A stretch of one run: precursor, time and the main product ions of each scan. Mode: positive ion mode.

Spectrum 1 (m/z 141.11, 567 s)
-----
58.066:6
71.061:4
85.077:28
98.072:15
98.976:30
99.980:4
112.088:52
116.987:35
117.990:6
119.020:15
134.997:29
136.001:5
137.030:4
141.114:100
-----

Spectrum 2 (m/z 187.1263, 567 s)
-----
83.087:11
88.022:83
104.993:38
105.049:4
116.071:4
142.069:7
146.082:3
187.127:100
-----

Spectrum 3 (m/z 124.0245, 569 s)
-----
101.009:13
111.021:7
119.020:100
120.020:9
-----

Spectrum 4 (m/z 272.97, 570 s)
-----
158.013:6
260.967:5
272.971:100
-----

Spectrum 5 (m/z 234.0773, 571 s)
-----
88.022:3
112.074:16
144.994:70
173.081:3
217.108:9
234.078:100
-----

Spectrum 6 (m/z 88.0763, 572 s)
-----
70.066:24
72.045:7
72.082:31
88.077:100
-----

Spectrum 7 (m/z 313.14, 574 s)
-----
91.055:100
92.059:4
149.024:58
205.087:6
271.941:4
272.971:11
289.951:28
307.962:12
-----

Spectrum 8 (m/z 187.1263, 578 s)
-----
83.087:12
88.022:88
104.993:39
105.049:5
116.071:7
187.127:100
-----

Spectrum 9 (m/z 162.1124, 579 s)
-----
55.055:4
60.082:4
72.045:2
73.066:7
84.082:4
85.029:1
90.056:12
102.092:26
103.040:6
105.034:3
126.056:1
144.103:1
162.113:100
-----

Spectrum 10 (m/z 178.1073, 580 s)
-----
88.022:12
88.077:4
114.092:7
118.087:4
132.102:64
149.024:12
150.027:3
178.108:100
-----

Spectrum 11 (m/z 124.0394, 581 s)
-----
80.050:4
96.045:3
101.009:9
111.021:7
119.020:84
120.020:8
124.040:100
-----

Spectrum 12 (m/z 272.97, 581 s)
-----
93.055:7
233.065:5
255.232:4
272.971:100
-----

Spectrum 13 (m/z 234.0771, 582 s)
-----
88.023:4
112.074:18
144.994:66
173.082:4
216.161:2
217.108:21
234.078:100
-----

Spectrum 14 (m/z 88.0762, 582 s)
-----
70.066:25
72.045:8
72.082:36
88.077:100
-----

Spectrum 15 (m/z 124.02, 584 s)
-----
80.050:3
101.009:12
111.021:11
119.020:100
120.021:8
-----

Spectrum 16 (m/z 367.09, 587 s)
-----
59.062:100
60.057:12
309.042:10
-----

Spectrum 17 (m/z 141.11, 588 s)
-----
58.066:6
71.061:4
85.077:28
98.072:14
98.976:21
99.980:4
112.088:50
116.987:28
117.990:5
119.020:10
122.044:6
134.997:24
136.000:4
141.114:100
-----

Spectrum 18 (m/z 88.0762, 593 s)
-----
70.066:27
72.045:6
72.082:43
88.077:100
-----

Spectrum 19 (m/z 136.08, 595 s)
-----
91.055:75
92.058:3
118.066:3
119.050:67
120.053:3
136.076:100
-----

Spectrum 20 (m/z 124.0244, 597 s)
-----
95.050:10
101.009:11
111.022:9
119.020:100
120.020:8
-----

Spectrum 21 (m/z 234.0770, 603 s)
-----
86.061:3
88.023:2
112.074:17
144.994:74
171.027:4
173.082:2
198.077:3
217.108:12
234.078:100
-----

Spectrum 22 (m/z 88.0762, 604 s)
-----
70.066:24
72.045:9
72.082:40
88.077:100
-----

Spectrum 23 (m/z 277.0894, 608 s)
-----
104.993:29
146.022:5
157.050:17
203.092:1
277.090:100
-----

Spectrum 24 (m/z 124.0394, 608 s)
-----
80.050:3
96.045:3
101.009:9
111.021:9
119.020:77
120.021:7
124.040:100
-----

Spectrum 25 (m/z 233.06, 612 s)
-----
72.082:8
112.074:7
133.061:8
144.994:23
173.082:1
174.128:1
215.103:2
217.108:3
233.064:100
-----

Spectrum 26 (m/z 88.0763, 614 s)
-----
70.066:25
72.045:8
72.082:36
88.077:100
-----

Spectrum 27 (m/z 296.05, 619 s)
-----
59.050:5
88.077:17
158.997:15
165.002:6
177.008:7
184.020:100
219.018:6
240.082:60
250.989:52
254.995:6
269.037:27
273.006:19
273.974:8
291.984:8
-----

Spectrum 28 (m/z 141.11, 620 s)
-----
58.066:5
71.061:5
85.077:23
98.072:15
98.976:14
112.088:49
113.047:2
116.987:17
117.991:4
119.020:6
134.997:15
136.001:4
137.030:2
141.114:100
-----

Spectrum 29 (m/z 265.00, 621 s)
-----
223.978:45
241.988:100
256.004:31
-----

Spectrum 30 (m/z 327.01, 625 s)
-----
98.985:100
174.993:51
251.001:20
-----

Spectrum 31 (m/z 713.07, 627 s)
-----
177.044:66
179.041:76
181.038:15
283.051:42
285.048:100
287.045:57
289.042:6
336.053:10
338.051:72
340.049:64
342.046:6
391.052:6
444.056:5
446.054:5
-----

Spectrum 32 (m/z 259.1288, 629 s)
-----
72.082:5
96.082:13
112.100:10
114.056:4
116.071:8
130.087:5
141.139:7
144.066:9
146.082:19
158.082:6
184.097:8
215.140:9
241.119:4
259.130:100
-----

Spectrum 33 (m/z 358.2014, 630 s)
-----
112.051:4
161.097:10
191.107:100
192.111:7
208.072:16
226.083:66
358.202:49
-----

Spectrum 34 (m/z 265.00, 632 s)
-----
223.978:47
241.988:100
256.004:34
-----

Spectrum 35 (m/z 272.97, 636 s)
-----
89.109:3
272.971:100
-----

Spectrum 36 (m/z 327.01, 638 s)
-----
98.985:100
174.993:54
251.001:23
-----

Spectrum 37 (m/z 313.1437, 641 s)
-----
91.055:100
92.058:4
149.024:52
205.087:4
272.970:14
289.952:7
307.963:3
-----

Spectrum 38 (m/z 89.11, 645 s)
-----
70.066:16
72.045:21
72.082:100
73.085:3
-----

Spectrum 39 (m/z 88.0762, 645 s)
-----
70.066:24
71.050:1
72.045:8
72.082:28
88.077:100
-----

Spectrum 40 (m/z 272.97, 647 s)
-----
171.075:2
209.123:3
231.064:3
272.971:100
-----

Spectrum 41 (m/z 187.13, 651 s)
-----
83.087:12
88.022:72
104.993:57
105.049:3
116.071:4
142.069:3
187.127:100
-----

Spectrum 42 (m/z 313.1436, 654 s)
-----
89.061:4
91.055:100
92.058:4
135.066:4
149.024:50
205.086:5
272.970:12
289.951:8
-----

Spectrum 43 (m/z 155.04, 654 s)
-----
69.962:6
95.061:13
112.038:5
131.962:65
149.972:100
155.043:8
-----

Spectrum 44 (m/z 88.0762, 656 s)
-----
70.066:24
72.045:9
72.082:25
88.077:100
-----

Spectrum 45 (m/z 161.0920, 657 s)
-----
67.965:4
72.046:6
72.082:6
90.056:100
115.088:17
143.083:6
161.093:77
-----

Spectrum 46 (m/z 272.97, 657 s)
-----
61.090:2
109.922:2
243.214:2
272.970:100
-----

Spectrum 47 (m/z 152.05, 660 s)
-----
58.066:12
59.050:1
59.074:15
87.014:1
89.061:4
89.091:1
100.901:1
106.117:1
107.086:1
134.061:1
152.048:100
-----

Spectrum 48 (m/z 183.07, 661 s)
-----
98.976:47
99.980:18
101.950:45
105.035:32
112.038:37
116.987:60
117.990:34
119.020:32
119.961:13
134.997:47
136.000:16
142.036:100
160.046:51
161.030:30
-----

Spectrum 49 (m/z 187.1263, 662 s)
-----
83.086:12
88.022:89
98.976:7
104.993:57
116.987:8
134.997:6
164.024:8
182.035:4
187.127:100
-----

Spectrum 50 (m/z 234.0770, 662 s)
-----
88.022:4
112.074:18
144.993:66
171.027:7
173.081:4
174.077:16
175.080:3
217.108:17
234.078:100
-----

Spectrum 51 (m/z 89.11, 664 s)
-----
70.066:15
72.045:18
72.082:100
-----

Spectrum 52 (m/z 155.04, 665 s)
-----
69.962:7
95.061:14
131.962:63
149.973:100
-----

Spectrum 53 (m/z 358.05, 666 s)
-----
155.998:14
161.097:4
169.991:3
174.010:7
191.107:38
242.036:5
268.051:15
314.057:100
315.057:8
358.047:24
-----

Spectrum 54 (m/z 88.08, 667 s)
-----
70.066:24
72.045:7
72.082:36
88.077:100
-----

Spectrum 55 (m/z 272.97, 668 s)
-----
59.061:3
116.072:6
155.071:4
209.009:6
232.026:16
250.035:7
272.971:100
-----

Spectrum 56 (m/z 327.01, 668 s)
-----
98.985:100
174.993:49
251.001:22
327.011:3
-----

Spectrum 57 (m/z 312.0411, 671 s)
-----
62.061:100
91.055:27
149.024:14
-----

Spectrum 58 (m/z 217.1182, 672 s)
-----
62.061:1
89.060:1
101.061:1
111.045:5
129.055:3
130.033:1
134.019:2
147.066:1
155.071:7
173.082:11
175.004:1
182.082:1
199.109:10
217.121:100
-----

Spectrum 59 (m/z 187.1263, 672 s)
-----
83.086:12
88.022:86
104.993:60
105.049:4
116.986:5
134.997:4
142.069:5
164.023:6
187.127:100
-----

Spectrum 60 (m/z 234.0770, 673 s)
-----
88.022:3
112.074:14
144.994:58
171.027:3
173.081:7
174.077:14
175.080:2
179.108:2
217.108:24
234.078:100
-----

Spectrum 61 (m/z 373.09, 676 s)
-----
62.061:100
285.032:4
312.041:14
330.921:12
-----

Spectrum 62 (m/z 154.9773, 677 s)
-----
69.962:6
95.061:13
98.985:4
131.962:62
149.973:100
154.978:7
-----

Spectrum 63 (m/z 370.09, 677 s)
-----
59.062:100
60.057:19
74.061:4
120.066:29
281.013:3
309.043:4
-----

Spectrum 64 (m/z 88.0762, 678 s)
-----
70.066:23
72.045:7
72.082:27
88.077:100
-----

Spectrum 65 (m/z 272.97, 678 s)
-----
53.018:3
62.061:7
123.080:4
212.097:18
213.099:10
214.091:6
272.971:100
-----

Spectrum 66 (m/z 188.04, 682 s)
-----
83.087:15
88.023:100
96.007:16
104.993:39
124.038:83
-----

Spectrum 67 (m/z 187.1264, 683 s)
-----
83.087:12
88.023:88
96.006:8
104.993:39
105.049:4
124.038:28
142.070:4
187.127:100
-----

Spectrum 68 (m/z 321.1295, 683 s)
-----
85.029:5
111.056:9
123.056:3
141.066:67
159.077:100
160.081:4
235.982:4
303.119:3
321.130:44
-----

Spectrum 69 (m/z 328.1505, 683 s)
-----
98.985:42
114.056:7
174.993:15
176.990:5
183.114:3
196.072:4
210.125:3
227.103:53
228.107:3
251.002:4
252.998:5
282.144:3
286.141:3
328.151:100
-----

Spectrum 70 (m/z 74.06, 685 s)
-----
56.051:100
57.035:34
74.061:94
-----

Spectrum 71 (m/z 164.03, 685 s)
-----
62.983:15
101.009:5
119.020:28
120.004:36
124.025:8
137.030:8
142.035:100
160.046:17
164.030:26
-----

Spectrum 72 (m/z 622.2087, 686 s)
-----
104.108:13
221.019:18
280.093:100
281.097:5
-----

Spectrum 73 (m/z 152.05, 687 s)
-----
58.066:10
59.074:15
89.061:4
152.048:100
-----

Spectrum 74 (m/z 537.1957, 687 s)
-----
104.108:30
221.019:26
280.093:100
281.096:5
537.198:47
-----

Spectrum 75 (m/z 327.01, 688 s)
-----
98.985:100
114.056:6
174.993:66
196.073:3
210.124:3
227.103:41
251.001:33
286.141:3
327.010:3
-----

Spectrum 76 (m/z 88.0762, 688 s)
-----
70.066:23
72.045:8
72.082:18
88.077:100
-----

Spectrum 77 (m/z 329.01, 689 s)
-----
98.985:100
114.056:9
174.993:46
176.990:20
183.113:5
196.072:6
210.124:4
227.103:70
228.107:13
247.005:4
251.001:8
252.997:19
283.088:4
286.141:4
-----

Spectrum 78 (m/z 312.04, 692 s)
-----
62.061:100
91.055:26
149.024:15
289.952:3
-----

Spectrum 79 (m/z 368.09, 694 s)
-----
59.062:48
60.057:100
309.042:4
310.037:11
-----

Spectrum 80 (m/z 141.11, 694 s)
-----
58.066:6
71.062:5
71.953:2
85.077:27
98.072:16
98.976:16
99.980:2
112.088:53
116.987:20
117.990:3
119.019:6
134.997:17
136.001:2
141.114:100
-----

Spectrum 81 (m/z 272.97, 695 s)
-----
82.027:6
127.138:5
157.059:45
182.018:42
212.095:18
213.099:41
214.091:50
226.072:10
238.072:12
241.057:9
272.971:100
-----

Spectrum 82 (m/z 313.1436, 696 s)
-----
62.061:10
91.055:100
92.059:5
149.024:55
205.086:5
272.971:6
289.951:4
-----

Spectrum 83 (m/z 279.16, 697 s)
-----
57.071:12
104.108:19
149.024:100
150.028:4
205.087:4
221.019:30
-----

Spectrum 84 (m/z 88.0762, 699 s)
-----
70.066:24
72.045:6
72.082:18
88.077:100
-----

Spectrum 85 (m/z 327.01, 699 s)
-----
98.985:100
134.033:4
174.993:56
216.988:7
251.001:23
327.009:3
-----

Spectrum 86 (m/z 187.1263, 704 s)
-----
83.086:13
88.022:84
104.993:51
105.049:5
142.069:5
187.127:100
-----

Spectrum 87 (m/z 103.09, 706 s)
-----
69.035:21
86.061:36
87.045:100
-----

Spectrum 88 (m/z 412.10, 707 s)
-----
59.061:100
60.057:29
104.071:4
309.042:13
310.038:4
-----

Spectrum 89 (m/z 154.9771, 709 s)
-----
59.074:3
69.962:5
95.061:13
131.962:60
149.972:100
154.978:8
-----

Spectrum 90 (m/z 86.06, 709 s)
-----
53.003:4
68.050:5
69.035:100
86.061:35
-----

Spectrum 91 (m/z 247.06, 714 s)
-----
75.045:4
98.985:83
104.993:6
155.011:4
173.022:100
247.058:20
-----

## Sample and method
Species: Avena barbata
Mass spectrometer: Q Exactive
Preparation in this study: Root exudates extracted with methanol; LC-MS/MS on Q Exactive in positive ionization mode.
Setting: hydroponic culture
Material: root exudate
Extract: methanol
Time: 3 weeks
Method: positive mode, MS/MS, Q Exactive
Data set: Avena barbata exudates at different growth stages
Keywords: Plant exudates, LCMS, Avena
Repository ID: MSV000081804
